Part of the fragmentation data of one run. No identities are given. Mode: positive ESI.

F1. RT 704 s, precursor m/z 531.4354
mass | abundance
---: | ---:
113.0943 | 10
120.0850 | 6
121.0913 | 5
133.0984 | 8
163.0718 | 8
165.0853 | 12
191.1376 | 7
205.1231 | 6
207.0979 | 9
207.1329 | 5
217.1168 | 6
227.1662 | 7
227.1965 | 100
228.2027 | 30
248.1638 | 7
305.2386 | 8
413.3745 | 13
415.3294 | 7
431.4026 | 5
431.4938 | 8
432.4047 | 7
445.3300 | 7
529.4402 | 5
531.4420 | 17

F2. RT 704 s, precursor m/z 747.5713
mass | abundance
---: | ---:
113.1270 | 5
133.0790 | 6
133.1002 | 13
165.0891 | 6
184.0710 | 14
203.1006 | 5
231.2224 | 7
233.1689 | 7
291.2122 | 7
305.2453 | 9
306.2505 | 7
307.3080 | 5
309.2763 | 64
310.2850 | 14
337.1035 | 9
337.3059 | 5
460.3106 | 6
557.4142 | 5
583.4777 | 5
595.4698 | 6
610.5007 | 5
713.4897 | 5
715.5049 | 7
744.5447 | 6
744.8369 | 7
745.1729 | 6
745.5656 | 6
747.5721 | 100

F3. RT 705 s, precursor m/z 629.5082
mass | abundance
---: | ---:
125.0930 | 7
131.0808 | 10
133.0804 | 6
283.2635 | 79
284.2569 | 9
301.2208 | 7
307.2613 | 6
309.2756 | 10
317.1721 | 28
317.2114 | 8
319.1871 | 14
319.2246 | 18
325.2014 | 8
325.2714 | 7
337.2733 | 11
343.2214 | 13
344.2492 | 15
345.2354 | 26
346.2342 | 10
347.2500 | 10
349.2081 | 7
375.2490 | 7
471.3695 | 9
472.3946 | 10
513.3854 | 8
626.5076 | 12
627.4921 | 47
629.5095 | 100

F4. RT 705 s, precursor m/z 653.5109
mass | abundance
---: | ---:
79.0528 | 2
99.0743 | 2
109.0982 | 2
149.1226 | 3
165.0864 | 2
217.1699 | 2
261.2175 | 2
265.2731 | 2
305.2541 | 3
306.2425 | 2
325.2010 | 2
326.2158 | 2
337.1022 | 100
337.2003 | 2
338.1037 | 23
339.1126 | 3
339.2838 | 3
343.1823 | 3
343.2259 | 5
357.2714 | 3
367.2269 | 6
369.2358 | 3
371.2638 | 2
373.2307 | 3
397.2705 | 3
651.4962 | 7
651.5310 | 5
653.5047 | 21

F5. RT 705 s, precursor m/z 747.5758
mass | abundance
---: | ---:
117.0846 | 7
179.1008 | 13
184.0701 | 13
195.1361 | 8
217.1674 | 8
219.1299 | 7
255.2085 | 7
273.2502 | 7
274.1885 | 8
280.9976 | 7
281.1283 | 7
306.2369 | 7
309.2171 | 7
309.2823 | 21
321.2442 | 9
353.3536 | 7
441.3036 | 7
463.3571 | 15
464.3208 | 9
485.3527 | 7
527.4222 | 8
622.4232 | 7
623.4499 | 11
624.4610 | 17
690.9598 | 8
715.4990 | 7
745.5229 | 8
747.5723 | 100

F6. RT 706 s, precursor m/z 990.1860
mass | abundance
---: | ---:
157.1149 | 10
158.1187 | 6
159.1402 | 11
233.1652 | 5
235.1587 | 7
244.1677 | 5
302.7055 | 7
322.2323 | 7
331.1318 | 9
331.7255 | 6
389.2433 | 7
398.2612 | 5
416.8140 | 10
563.3818 | 8
564.3868 | 7
621.4115 | 6
679.4380 | 6
735.5003 | 5
739.4951 | 5
852.5852 | 6
853.5786 | 10
986.1932 | 8
987.1970 | 17
987.2631 | 7
987.6999 | 25
988.2106 | 10
988.6672 | 18
990.1952 | 100

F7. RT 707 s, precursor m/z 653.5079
mass | abundance
---: | ---:
183.1125 | 7
188.1485 | 6
195.0976 | 6
221.1533 | 6
256.2132 | 9
264.2624 | 6
278.2533 | 6
305.2463 | 15
320.2322 | 6
327.2258 | 11
336.2496 | 6
337.1024 | 100
338.1060 | 27
339.1162 | 11
342.2010 | 6
343.2250 | 9
357.2316 | 6
367.2312 | 25
368.2290 | 8
371.2545 | 21
395.2760 | 9
411.2688 | 7
418.2308 | 6
522.4318 | 6
584.4985 | 6
651.4650 | 8
651.5054 | 26
653.5078 | 43

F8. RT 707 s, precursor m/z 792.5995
mass | abundance
---: | ---:
161.1783 | 7
177.1104 | 7
293.2055 | 6
301.2649 | 4
307.2582 | 6
321.2000 | 4
337.1548 | 6
337.2274 | 6
369.2825 | 6
376.2160 | 4
378.1975 | 5
379.2025 | 4
423.2786 | 4
447.2475 | 6
447.3005 | 4
482.3114 | 4
510.3499 | 5
722.5714 | 4
788.6211 | 6
790.6474 | 5
792.5928 | 100

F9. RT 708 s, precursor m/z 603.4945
mass | abundance
---: | ---:
91.0500 | 5
95.0811 | 5
121.0975 | 4
135.1053 | 5
145.0973 | 6
149.1296 | 7
163.1477 | 6
184.8877 | 4
191.1658 | 5
215.1786 | 4
261.1616 | 5
271.2380 | 5
289.1447 | 5
291.1903 | 10
306.2445 | 6
321.2367 | 58
322.2397 | 18
323.2527 | 15
324.2559 | 8
327.2229 | 38
328.2343 | 5
365.1348 | 13
366.1229 | 4
367.1386 | 5
373.2794 | 6
443.1846 | 7
601.4596 | 7
603.4946 | 100

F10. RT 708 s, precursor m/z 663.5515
mass | abundance
---: | ---:
126.0659 | 4
135.1082 | 3
163.1436 | 3
167.1034 | 4
200.1479 | 3
209.1118 | 3
219.1776 | 3
219.2101 | 3
223.2007 | 4
233.1656 | 4
271.1367 | 3
297.2563 | 3
310.2487 | 3
323.1933 | 3
325.2149 | 4
345.2670 | 3
363.3166 | 3
366.3743 | 4
367.2696 | 3
383.2272 | 3
389.2451 | 4
427.3629 | 3
612.4210 | 3
643.5529 | 3
660.5218 | 4
661.4980 | 5
661.5451 | 4
663.5489 | 100

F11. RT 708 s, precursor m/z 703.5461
mass | abundance
---: | ---:
129.0508 | 7
145.0978 | 9
149.0936 | 9
159.1082 | 7
161.1292 | 7
187.1591 | 7
189.1604 | 7
207.0940 | 7
223.0840 | 8
231.0614 | 7
246.2198 | 9
249.1488 | 8
299.1562 | 10
307.2532 | 7
309.2724 | 36
362.1996 | 9
365.1363 | 52
365.2018 | 8
366.1346 | 7
389.2221 | 7
389.3519 | 7
414.3332 | 9
420.2406 | 7
612.6589 | 8
700.5359 | 14
701.3989 | 9
701.5242 | 15
703.5509 | 100

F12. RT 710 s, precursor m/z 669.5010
mass | abundance
---: | ---:
191.0885 | 7
211.1702 | 7
216.1690 | 11
221.1078 | 7
263.1282 | 12
264.2704 | 7
311.1855 | 7
325.2004 | 24
329.2498 | 7
365.1391 | 21
366.1485 | 9
368.1551 | 7
385.2310 | 47
386.2280 | 21
389.2268 | 9
413.2832 | 7
502.3917 | 7
506.3470 | 7
516.3672 | 7
554.3651 | 10
599.2304 | 7
621.4569 | 8
666.5736 | 7
667.4474 | 34
667.5173 | 19
667.7303 | 7
667.7859 | 40
669.5018 | 100

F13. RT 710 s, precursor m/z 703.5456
mass | abundance
---: | ---:
109.0627 | 6
179.1732 | 4
195.1335 | 5
235.1247 | 4
283.2348 | 4
306.2458 | 7
309.2784 | 37
310.2786 | 7
311.2847 | 6
336.2230 | 5
337.2542 | 5
346.2414 | 4
353.3051 | 4
355.0704 | 6
365.1314 | 61
365.2681 | 5
366.1455 | 6
395.2176 | 5
423.2660 | 4
425.3427 | 8
545.4112 | 6
627.4611 | 6
634.5301 | 4
647.5169 | 5
700.5069 | 5
701.5463 | 4
701.6197 | 4
703.5446 | 100

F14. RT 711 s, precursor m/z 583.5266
mass | abundance
---: | ---:
81.0656 | 11
97.0949 | 6
109.0992 | 11
111.0750 | 6
123.1131 | 9
134.1000 | 7
137.1252 | 7
139.1076 | 9
141.1216 | 8
143.1357 | 7
147.1189 | 10
149.1253 | 6
161.1229 | 6
165.1268 | 7
170.1565 | 5
177.1653 | 7
191.1353 | 8
217.2095 | 13
247.2409 | 8
249.2170 | 6
265.2441 | 17
267.1476 | 5
267.2526 | 5
301.1718 | 16
301.2134 | 7
303.1891 | 7
564.5380 | 5
581.4727 | 100

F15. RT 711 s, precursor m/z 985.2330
mass | abundance
---: | ---:
117.0853 | 57
157.1183 | 28
159.1344 | 49
175.1296 | 79
186.1214 | 20
215.1430 | 25
233.1714 | 100
244.1647 | 38
255.1533 | 18
291.2114 | 20
302.2062 | 22
319.7430 | 20
349.2732 | 16
425.3093 | 16
447.2905 | 26
465.3394 | 22
483.3471 | 29
502.8640 | 17
563.3749 | 18
621.4110 | 33
647.9722 | 19
679.4692 | 21
848.6306 | 17
853.6313 | 18
911.6411 | 26
978.7009 | 18
983.7276 | 18
985.2346 | 40

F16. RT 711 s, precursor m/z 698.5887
mass | abundance
---: | ---:
91.0419 | 9
95.0784 | 11
107.0816 | 10
121.1113 | 9
133.0808 | 8
149.1313 | 8
163.0697 | 8
241.1469 | 8
261.2264 | 11
301.2032 | 8
305.2460 | 100
306.2510 | 23
309.2699 | 14
349.2072 | 8
365.3163 | 10
366.1347 | 9
385.2344 | 25
387.2434 | 22
401.2313 | 21
413.2636 | 15
415.2420 | 13
417.2864 | 10
462.3481 | 8
568.5745 | 8
695.5294 | 23
695.5792 | 22
696.5483 | 9
696.5888 | 11

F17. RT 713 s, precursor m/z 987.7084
mass | abundance
---: | ---:
115.0720 | 12
117.0890 | 23
157.1184 | 22
175.1284 | 37
186.1214 | 14
215.1470 | 10
233.1727 | 26
270.7040 | 15
273.1821 | 19
291.2156 | 19
299.7316 | 10
302.2057 | 15
302.7088 | 10
322.2191 | 11
328.7491 | 18
331.2271 | 12
331.7264 | 11
349.2633 | 14
389.2653 | 10
418.2872 | 16
563.3813 | 12
621.4123 | 11
679.4559 | 16
853.5914 | 12
984.7283 | 39
985.2299 | 43
985.7382 | 31
987.7116 | 100

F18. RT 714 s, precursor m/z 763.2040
mass | abundance
---: | ---:
117.0891 | 10
137.1025 | 8
157.1229 | 12
175.1288 | 28
184.0698 | 100
185.0733 | 10
233.1754 | 11
234.1796 | 8
309.2792 | 11
389.2490 | 8
390.2556 | 7
438.2841 | 13
447.2897 | 18
448.2890 | 7
467.3078 | 14
467.8085 | 10
505.3246 | 9
525.3512 | 9
554.3680 | 18
563.3786 | 17
583.3873 | 10
621.4211 | 14
679.4666 | 13
680.4536 | 10
737.4983 | 13
760.4930 | 7
760.5723 | 13
761.5901 | 25

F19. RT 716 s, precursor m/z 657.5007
mass | abundance
---: | ---:
117.0879 | 4
157.1220 | 3
175.1311 | 7
213.1586 | 2
215.1492 | 5
305.2441 | 23
306.2478 | 11
307.2533 | 3
309.2750 | 100
309.3216 | 3
310.2836 | 11
311.2807 | 6
321.2548 | 3
342.7198 | 3
351.2229 | 4
373.2343 | 3
377.3374 | 3
389.2451 | 3
438.2939 | 3
447.2855 | 7
459.3646 | 3
505.3265 | 2
654.5181 | 9
654.5924 | 4
655.4274 | 2
655.5053 | 13
655.5964 | 4
657.5032 | 26

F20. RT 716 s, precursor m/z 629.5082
mass | abundance
---: | ---:
119.0785 | 2
123.0772 | 2
131.0773 | 2
283.2610 | 52
284.2608 | 6
301.2063 | 12
302.2140 | 2
307.2614 | 3
309.2821 | 2
315.1618 | 3
317.9012 | 2
319.1844 | 43
319.2196 | 35
320.1852 | 4
320.2232 | 10
323.2522 | 4
325.1974 | 3
343.2181 | 6
344.2205 | 4
345.2328 | 4
347.2424 | 2
471.3821 | 2
472.3861 | 3
577.5247 | 2
626.4820 | 6
626.8500 | 2
627.4877 | 14
629.5074 | 100

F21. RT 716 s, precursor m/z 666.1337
mass | abundance
---: | ---:
115.0704 | 12
117.0865 | 29
157.0991 | 8
157.1194 | 9
175.1286 | 19
186.1211 | 11
197.1118 | 10
233.1713 | 29
244.1663 | 14
273.1878 | 6
291.2166 | 6
313.1925 | 6
325.1955 | 14
365.1340 | 17
371.2362 | 8
389.2491 | 20
409.2623 | 7
438.2850 | 13
447.2894 | 24
448.2961 | 9
467.8100 | 10
496.3270 | 10
505.3349 | 22
563.3747 | 22
621.4122 | 21
622.4221 | 9
663.5505 | 100
664.5549 | 61

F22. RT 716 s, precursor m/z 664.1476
mass | abundance
---: | ---:
115.0709 | 46
117.0862 | 90
157.1214 | 31
175.1290 | 96
186.1209 | 31
215.1413 | 40
233.1721 | 73
244.1592 | 26
251.1837 | 26
255.1581 | 29
291.2122 | 34
313.1929 | 29
331.2093 | 42
349.2577 | 35
365.1332 | 46
380.2453 | 23
389.2489 | 83
390.2496 | 26
409.2682 | 29
409.7658 | 29
425.3011 | 23
447.2869 | 100
448.2868 | 25
505.3350 | 66
563.3762 | 62
621.4206 | 41
660.5321 | 32
661.4900 | 32

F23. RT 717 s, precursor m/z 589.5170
mass | abundance
---: | ---:
81.0659 | 5
87.0416 | 3
93.0637 | 6
96.0856 | 3
107.0811 | 4
109.0591 | 3
123.1147 | 4
129.1204 | 3
135.1134 | 4
144.0886 | 3
147.1094 | 3
149.1316 | 6
167.1449 | 3
177.1583 | 4
187.1451 | 5
195.1370 | 6
247.2385 | 7
248.2382 | 3
276.1661 | 3
279.2295 | 5
283.2599 | 100
284.2642 | 29
302.1836 | 3
303.1940 | 3
585.4753 | 3
586.4971 | 5
587.4189 | 5
587.4935 | 10

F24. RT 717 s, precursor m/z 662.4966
mass | abundance
---: | ---:
99.0762 | 17
115.0704 | 27
116.0752 | 15
117.0870 | 52
157.1195 | 34
175.1296 | 62
186.1201 | 29
215.1389 | 15
233.1712 | 73
234.1722 | 14
291.2142 | 42
309.2754 | 86
310.2817 | 48
313.1936 | 17
331.2127 | 21
342.2244 | 23
349.2552 | 19
389.2534 | 35
409.2635 | 36
447.2891 | 54
467.8124 | 15
505.3340 | 56
561.3566 | 25
563.3762 | 45
564.3754 | 20
621.4167 | 64
659.5197 | 98
660.5200 | 100

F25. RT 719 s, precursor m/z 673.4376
mass | abundance
---: | ---:
133.0965 | 5
165.0870 | 5
187.1498 | 5
249.1416 | 5
263.1293 | 11
282.1344 | 7
283.2584 | 54
284.2628 | 14
307.2605 | 7
309.2778 | 9
310.2857 | 6
323.1920 | 34
324.1975 | 6
327.2285 | 46
328.2236 | 12
333.1674 | 11
359.2160 | 9
373.2737 | 5
389.2349 | 9
415.2853 | 6
585.4652 | 5
605.4460 | 100
606.4515 | 37
607.4586 | 13
629.4729 | 6
670.5159 | 9
671.5310 | 25
671.6171 | 8

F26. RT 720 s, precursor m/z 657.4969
mass | abundance
---: | ---:
101.0894 | 3
117.0867 | 9
137.1024 | 3
175.1298 | 10
215.1569 | 3
233.1728 | 6
291.2088 | 3
305.2452 | 29
306.2506 | 9
309.2759 | 100
310.2806 | 23
331.2036 | 4
339.1028 | 3
373.2281 | 3
379.2359 | 3
389.2438 | 5
447.2829 | 5
448.2954 | 3
459.3616 | 3
465.3388 | 4
505.3357 | 3
563.3760 | 7
612.4257 | 3
621.4247 | 3
654.5262 | 8
655.5093 | 8
655.5593 | 6
657.5011 | 15

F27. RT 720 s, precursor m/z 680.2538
mass | abundance
---: | ---:
100.1076 | 1
145.1006 | 2
233.1546 | 2
243.0976 | 3
263.1550 | 1
283.2594 | 9
284.2617 | 2
327.2251 | 1
331.1942 | 2
336.2177 | 1
337.1013 | 52
338.1070 | 13
339.1049 | 3
345.2414 | 1
355.2599 | 2
363.2533 | 1
365.1329 | 100
365.1865 | 3
366.1372 | 21
367.1385 | 3
380.2428 | 1
384.3894 | 1
395.2540 | 3
397.2679 | 6
398.2751 | 1
405.3508 | 2
676.5989 | 1
678.5921 | 1

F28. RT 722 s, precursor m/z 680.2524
mass | abundance
---: | ---:
117.0898 | 2
151.1068 | 2
179.0992 | 2
207.1335 | 2
233.1475 | 1
277.1762 | 1
283.2617 | 8
284.2673 | 4
323.2344 | 1
337.1014 | 42
338.1070 | 8
339.1181 | 1
343.2200 | 1
345.2484 | 1
365.0513 | 1
365.1340 | 100
366.1379 | 21
367.1375 | 5
393.2372 | 1
395.2494 | 3
397.2692 | 6
398.2740 | 3
399.2162 | 1
677.5137 | 2
677.5594 | 2
678.5246 | 2

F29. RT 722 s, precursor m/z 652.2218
mass | abundance
---: | ---:
115.0725 | 2
233.1750 | 1
239.1190 | 1
305.2445 | 11
306.2494 | 2
337.1023 | 100
337.2462 | 1
338.1062 | 19
339.1087 | 2
649.4822 | 1
649.5206 | 3

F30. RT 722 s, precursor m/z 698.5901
mass | abundance
---: | ---:
93.0645 | 14
132.1043 | 8
134.0662 | 7
151.0685 | 9
175.1481 | 8
183.1008 | 8
211.1446 | 8
217.1297 | 8
226.9454 | 9
305.2446 | 100
306.2512 | 22
307.2509 | 11
309.2722 | 28
319.2177 | 9
369.3363 | 8
385.2278 | 19
389.2269 | 12
399.2011 | 10
411.2507 | 15
413.2745 | 8
414.2710 | 8
415.2923 | 10
441.2999 | 12
629.5113 | 16
631.4760 | 8
695.5135 | 12
695.5680 | 39
696.5726 | 13

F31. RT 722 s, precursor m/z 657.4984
mass | abundance
---: | ---:
99.0742 | 4
109.0960 | 4
117.0890 | 5
157.1189 | 3
175.1299 | 4
177.1080 | 3
186.1241 | 3
215.1419 | 4
233.1743 | 7
291.2178 | 3
305.2434 | 24
306.2487 | 7
307.2601 | 3
309.2761 | 100
310.2793 | 17
327.2295 | 4
331.2002 | 3
373.2176 | 4
374.2522 | 5
447.2921 | 11
503.3295 | 3
505.3231 | 3
563.3736 | 4
621.4133 | 4
622.4243 | 5
654.5233 | 5
654.5678 | 4
655.5259 | 13

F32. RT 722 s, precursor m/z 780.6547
mass | abundance
---: | ---:
99.0390 | 7
191.1773 | 5
222.1338 | 5
232.1619 | 5
255.2297 | 100
256.2398 | 15
259.1792 | 6
283.2529 | 5
397.3803 | 5
408.2585 | 5
467.2722 | 5
473.2620 | 5
495.2291 | 5
499.3497 | 5
505.3411 | 5
599.5024 | 12
613.5189 | 5
668.1179 | 5
709.5242 | 14
711.5403 | 5
713.5504 | 5
777.5693 | 8
777.6295 | 5
778.1770 | 5
778.5267 | 5
778.5784 | 8
778.6685 | 6
780.6517 | 20

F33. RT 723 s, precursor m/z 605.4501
mass | abundance
---: | ---:
81.0663 | 9
95.0824 | 8
119.0819 | 9
121.1009 | 11
129.0680 | 7
132.0971 | 7
139.0685 | 15
147.1144 | 7
159.1145 | 10
175.1404 | 8
183.1006 | 14
279.2239 | 8
282.3112 | 8
306.2774 | 7
319.2413 | 7
322.2360 | 11
323.1941 | 100
324.1999 | 24
325.2086 | 61
326.2098 | 21
327.2227 | 51
328.2253 | 18
365.1331 | 52
366.1276 | 12
602.4623 | 8
603.4133 | 12
603.4988 | 15
605.4527 | 62

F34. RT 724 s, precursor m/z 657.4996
mass | abundance
---: | ---:
117.0861 | 2
157.0998 | 3
157.1203 | 7
175.1304 | 6
195.1458 | 4
215.1612 | 3
233.1719 | 4
285.2383 | 3
305.2461 | 29
306.2417 | 8
308.2662 | 2
309.2760 | 100
310.2442 | 3
310.2815 | 23
337.2673 | 4
339.2877 | 5
345.2363 | 4
361.2667 | 2
389.2536 | 3
459.3623 | 3
503.3160 | 4
505.3315 | 6
563.3754 | 3
621.4288 | 2
641.5745 | 4
654.5193 | 4
655.5217 | 15
657.5042 | 19

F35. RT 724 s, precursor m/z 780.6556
mass | abundance
---: | ---:
86.0932 | 7
117.0857 | 6
165.0867 | 5
177.1255 | 5
189.0903 | 4
220.0927 | 5
253.2166 | 5
255.2291 | 100
256.2358 | 14
257.2322 | 4
283.2574 | 5
297.2640 | 5
309.2778 | 6
337.2998 | 6
427.2879 | 6
458.8088 | 5
495.2594 | 5
525.4531 | 4
577.5331 | 7
599.4971 | 9
620.3993 | 5
667.8055 | 5
710.5225 | 6
777.5867 | 6
777.6311 | 7
778.5350 | 6
778.9573 | 5
780.6586 | 20

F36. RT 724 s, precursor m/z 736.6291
mass | abundance
---: | ---:
151.1086 | 7
157.1213 | 5
177.1091 | 8
183.2076 | 5
201.1317 | 4
229.1919 | 5
233.1717 | 7
240.1469 | 4
255.2288 | 100
256.2297 | 20
261.1087 | 10
262.1091 | 5
283.2567 | 11
284.2651 | 5
295.2333 | 5
297.2781 | 12
298.2794 | 4
312.2917 | 4
438.2947 | 4
453.2989 | 6
455.2838 | 4
455.3211 | 4
605.4489 | 14
665.5144 | 7
687.1300 | 5
733.5848 | 8
733.6360 | 5
736.6256 | 9

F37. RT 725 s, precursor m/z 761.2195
mass | abundance
---: | ---:
115.0715 | 38
117.0870 | 79
157.1164 | 29
159.1351 | 23
175.1295 | 100
184.0696 | 36
186.1213 | 31
195.1439 | 21
215.1436 | 29
233.1725 | 93
244.1636 | 26
273.1845 | 41
291.2142 | 35
302.2066 | 26
331.2213 | 28
389.2515 | 28
438.2885 | 33
445.2312 | 24
447.2891 | 59
467.3031 | 29
505.3313 | 34
554.3693 | 32
563.3828 | 46
621.4201 | 23
679.4587 | 45
680.4605 | 23
737.5054 | 44
759.5732 | 23

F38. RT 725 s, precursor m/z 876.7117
mass | abundance
---: | ---:
113.0555 | 5
117.0869 | 5
121.0916 | 4
121.1346 | 4
135.1007 | 5
141.0845 | 4
141.1609 | 5
177.1100 | 7
186.1199 | 5
195.0948 | 4
263.1971 | 5
283.1796 | 8
307.2604 | 100
308.2682 | 11
311.2829 | 5
351.2843 | 5
353.2152 | 4
353.2870 | 4
525.3599 | 5
550.4307 | 6
557.4364 | 5
563.4215 | 5
605.4647 | 7
873.5668 | 4
873.6607 | 16
873.7570 | 5
874.6656 | 15
876.7164 | 26

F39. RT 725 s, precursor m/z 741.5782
mass | abundance
---: | ---:
109.0989 | 6
115.0681 | 7
121.1008 | 7
143.0883 | 6
161.1276 | 6
187.1393 | 5
191.1815 | 5
195.1576 | 6
255.2313 | 15
256.2128 | 7
257.2296 | 8
269.1344 | 5
289.1400 | 5
305.2477 | 9
309.2773 | 6
325.2033 | 7
327.2250 | 7
454.3043 | 10
455.2852 | 6
456.3269 | 7
503.3423 | 5
504.6565 | 7
605.4504 | 23
606.4641 | 6
669.5679 | 5
737.5614 | 10
739.5921 | 31
741.5854 | 100

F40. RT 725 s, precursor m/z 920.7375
mass | abundance
---: | ---:
177.1108 | 15
245.1448 | 5
250.9115 | 5
261.2188 | 8
307.2605 | 100
308.2660 | 25
309.2686 | 9
321.1659 | 6
321.1898 | 5
334.2783 | 10
345.2402 | 9
355.0709 | 7
365.1369 | 11
371.1076 | 7
380.2322 | 5
447.3716 | 6
467.8122 | 5
484.2568 | 5
554.8830 | 6
579.4453 | 12
591.4965 | 6
606.4526 | 7
607.4692 | 5
782.5606 | 8
917.7033 | 14
917.7563 | 7
918.6813 | 9
920.7375 | 51

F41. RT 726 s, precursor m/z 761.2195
mass | abundance
---: | ---:
115.0701 | 25
117.0874 | 100
157.1200 | 76
175.1294 | 100
184.0679 | 57
186.1198 | 50
215.1390 | 29
233.1717 | 86
244.1638 | 43
273.1836 | 35
291.2150 | 50
380.2531 | 27
389.2556 | 32
407.2952 | 29
408.2578 | 25
409.2613 | 33
438.2843 | 33
447.3051 | 61
467.3038 | 34
467.8038 | 35
496.3281 | 30
505.3343 | 59
563.3718 | 44
583.8958 | 28
621.4147 | 54
679.4532 | 48
737.4957 | 51
738.5034 | 29

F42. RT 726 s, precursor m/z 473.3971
mass | abundance
---: | ---:
97.0941 | 5
108.0854 | 5
111.1113 | 4
119.0825 | 4
122.0833 | 3
135.0703 | 3
147.0780 | 11
149.0939 | 21
153.0884 | 7
155.0688 | 6
159.1145 | 3
165.0883 | 100
166.0871 | 9
174.1061 | 4
188.0646 | 3
189.0159 | 5
192.1758 | 4
193.1823 | 4
207.0983 | 88
208.1090 | 3
213.2466 | 4
261.1059 | 6
337.1072 | 11
429.2805 | 3
430.3828 | 4

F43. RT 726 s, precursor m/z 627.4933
mass | abundance
---: | ---:
133.0935 | 4
161.0909 | 3
182.0642 | 3
235.1497 | 3
279.1992 | 3
283.2647 | 2
307.2607 | 5
315.1497 | 4
317.2033 | 28
318.2062 | 8
319.1829 | 4
319.2222 | 12
320.2255 | 6
321.2361 | 13
322.2412 | 4
325.1950 | 5
327.2306 | 6
337.1045 | 3
343.2223 | 12
345.1844 | 3
345.2357 | 8
346.2413 | 3
347.2508 | 4
495.3755 | 7
625.4749 | 6
625.5389 | 3
625.8510 | 3
627.4932 | 100

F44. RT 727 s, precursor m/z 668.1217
mass | abundance
---: | ---:
117.0829 | 40
157.1176 | 23
175.1299 | 27
186.1207 | 22
215.1396 | 43
233.1711 | 40
273.1833 | 19
331.2056 | 21
351.2223 | 31
365.1299 | 43
389.2476 | 75
409.2646 | 34
409.7665 | 22
438.2875 | 62
447.2911 | 58
467.3075 | 23
496.3160 | 17
505.3339 | 50
511.4130 | 22
516.3416 | 17
563.3726 | 52
583.8867 | 20
621.4199 | 49
622.4288 | 24
664.5579 | 62
665.5403 | 72
666.5389 | 69
668.1245 | 100

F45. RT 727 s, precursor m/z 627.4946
mass | abundance
---: | ---:
119.0842 | 3
133.0930 | 4
163.1460 | 3
165.0861 | 3
227.1606 | 4
265.2428 | 3
299.1538 | 4
309.2709 | 4
315.1560 | 5
317.2060 | 39
318.2075 | 12
319.1856 | 4
319.2208 | 9
320.2219 | 3
321.2382 | 14
321.2716 | 3
325.1956 | 6
329.2407 | 3
343.2217 | 17
344.2018 | 3
345.2355 | 11
347.1951 | 4
347.2467 | 3
373.3225 | 3
495.3823 | 7
562.4021 | 3
625.4802 | 12
627.4911 | 100

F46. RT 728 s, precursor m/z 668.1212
mass | abundance
---: | ---:
117.0854 | 46
157.1176 | 40
175.1284 | 31
186.1234 | 21
233.1694 | 40
273.1813 | 34
313.1862 | 20
325.1953 | 22
349.2465 | 26
365.1344 | 50
380.2495 | 31
389.2546 | 27
390.2581 | 20
438.2854 | 37
447.2909 | 56
496.3254 | 23
505.3368 | 39
525.3544 | 21
554.3706 | 21
563.3779 | 36
563.4111 | 20
621.4174 | 30
622.4141 | 22
664.5505 | 59
665.5298 | 51
666.5247 | 29
666.5639 | 25
668.1187 | 100

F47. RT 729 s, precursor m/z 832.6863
mass | abundance
---: | ---:
100.1091 | 4
109.0951 | 6
127.1487 | 4
133.0886 | 5
157.0815 | 5
201.1456 | 4
215.1573 | 4
221.1450 | 4
244.1300 | 5
246.1901 | 5
267.1682 | 4
289.2497 | 4
307.2613 | 100
308.2653 | 19
351.2852 | 7
365.1338 | 11
366.1455 | 5
371.2329 | 4
395.3107 | 11
402.2303 | 4
405.3459 | 4
496.3144 | 4
517.3414 | 4
828.5440 | 5
829.0760 | 5
829.6302 | 23
830.6319 | 10
832.6812 | 22

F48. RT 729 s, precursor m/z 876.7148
mass | abundance
---: | ---:
95.0777 | 5
109.0971 | 5
117.0826 | 6
133.0818 | 6
175.1307 | 11
177.1074 | 6
199.1510 | 4
223.1651 | 4
285.1421 | 4
307.2609 | 100
308.2627 | 25
309.2694 | 5
311.2941 | 7
335.2921 | 6
351.2844 | 6
391.2378 | 4
400.2113 | 4
409.2626 | 4
505.3268 | 5
563.3807 | 4
574.4214 | 4
605.4507 | 15
606.4518 | 5
860.8597 | 4
873.6168 | 5
873.6633 | 4
873.7267 | 6
876.7156 | 33

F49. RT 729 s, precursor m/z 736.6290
mass | abundance
---: | ---:
119.0846 | 5
127.1432 | 4
133.0786 | 4
175.1237 | 4
201.0091 | 5
233.1599 | 4
255.1638 | 5
255.2290 | 100
256.2332 | 34
261.1082 | 28
262.1088 | 8
263.1235 | 5
265.1140 | 4
283.2569 | 15
284.2667 | 11
297.2881 | 5
298.2802 | 4
303.2337 | 4
309.2822 | 14
394.2161 | 5
403.2615 | 4
442.2839 | 4
454.3026 | 5
455.3116 | 6
705.4155 | 4
733.5591 | 6
734.0584 | 4
736.6346 | 14

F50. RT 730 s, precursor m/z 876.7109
mass | abundance
---: | ---:
109.0992 | 5
113.1282 | 6
116.0769 | 4
137.0975 | 4
184.2116 | 5
185.1156 | 4
221.1284 | 9
271.2614 | 10
289.2517 | 12
295.1755 | 4
307.2260 | 5
307.2595 | 100
308.2631 | 42
309.2673 | 5
311.2948 | 7
336.2962 | 4
337.0999 | 6
351.2799 | 5
371.2253 | 5
439.3451 | 5
533.1854 | 4
557.4303 | 4
583.4017 | 5
605.4433 | 5
606.4486 | 6
807.5624 | 4
874.6423 | 4
876.7142 | 29

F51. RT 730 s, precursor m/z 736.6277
mass | abundance
---: | ---:
95.0845 | 4
133.0788 | 12
163.1037 | 5
165.0854 | 5
183.2056 | 7
184.0693 | 7
211.1489 | 4
226.9501 | 10
255.2272 | 100
256.2311 | 20
261.1047 | 22
262.1151 | 5
283.2620 | 21
297.2775 | 12
298.2796 | 5
325.3084 | 5
336.1927 | 4
337.0974 | 4
381.3120 | 5
453.2885 | 11
454.3184 | 4
525.4209 | 4
559.4021 | 5
566.3617 | 4
670.6079 | 7
733.5467 | 7
733.5984 | 6
736.6198 | 10

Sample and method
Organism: Homo sapiens
MS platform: maXis
Study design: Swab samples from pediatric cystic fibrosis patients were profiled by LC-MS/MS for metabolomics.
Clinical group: pediatric cystic fibrosis
Method: maXis LC-MS/MS
Project: Pediatric CF samples
